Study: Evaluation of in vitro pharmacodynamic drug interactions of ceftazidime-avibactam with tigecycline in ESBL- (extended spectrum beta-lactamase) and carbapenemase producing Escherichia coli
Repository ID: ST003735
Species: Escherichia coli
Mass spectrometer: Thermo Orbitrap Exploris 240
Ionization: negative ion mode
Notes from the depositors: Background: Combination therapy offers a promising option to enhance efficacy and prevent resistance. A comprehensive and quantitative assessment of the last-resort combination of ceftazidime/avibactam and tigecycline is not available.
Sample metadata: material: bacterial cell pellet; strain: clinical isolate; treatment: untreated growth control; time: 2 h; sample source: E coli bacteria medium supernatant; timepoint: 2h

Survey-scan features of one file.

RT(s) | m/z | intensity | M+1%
378 | 172.832 | 3.8e5 | -
378 | 134.865 | 3.3e5 | -
378 | 296.069 | 2.1e5 | -
378 | 136.863 | 1.7e5 | -
378 | 437.214 | 3.3e5 | 23
378 | 254.080 | 3.0e5 | 10
378 | 88.040 | 1.2e5 | -
378 | 303.081 | 1.0e5 | -
378 | 357.963 | 7.3e4 | -
379 | 353.968 | 3.2e5 | 18
379 | 351.971 | 2.5e5 | 11
380 | 83.025 | 3.6e5 | -
380 | 106.041 | 2.1e5 | -
380 | 61.018 | 2.1e6 | -
380 | 73.030 | 4.8e5 | -
381 | 89.024 | 7.7e5 | -
381 | 201.026 | 1.8e6 | -
382 | 156.991 | 6.0e5 | -
383 | 61.018 | 1.9e6 | -
383 | 89.024 | 7.5e5 | -
383 | 73.030 | 5.0e5 | -
383 | 137.105 | 8.8e5 | -
386 | 197.852 | 1.4e6 | -
386 | 174.827 | 4.2e5 | -
386 | 83.025 | 3.0e5 | -
387 | 61.018 | 2.0e6 | -
387 | 195.855 | 1.3e6 | -
387 | 199.851 | 2.4e5 | -
388 | 174.829 | 1.1e6 | -
388 | 201.848 | 2.4e5 | -
388 | 198.853 | 1.0e5 | -
389 | 171.834 | 3.0e5 | 5
390 | 199.849 | 3.5e5 | 17
390 | 175.828 | 9.7e4 | -
390 | 61.018 | 2.1e6 | -
391 | 176.826 | 4.2e5 | -
391 | 119.947 | 9.9e4 | -
392 | 91.030 | 7.3e4 | -
393 | 137.105 | 6.8e5 | -
393 | 89.024 | 5.9e5 | -
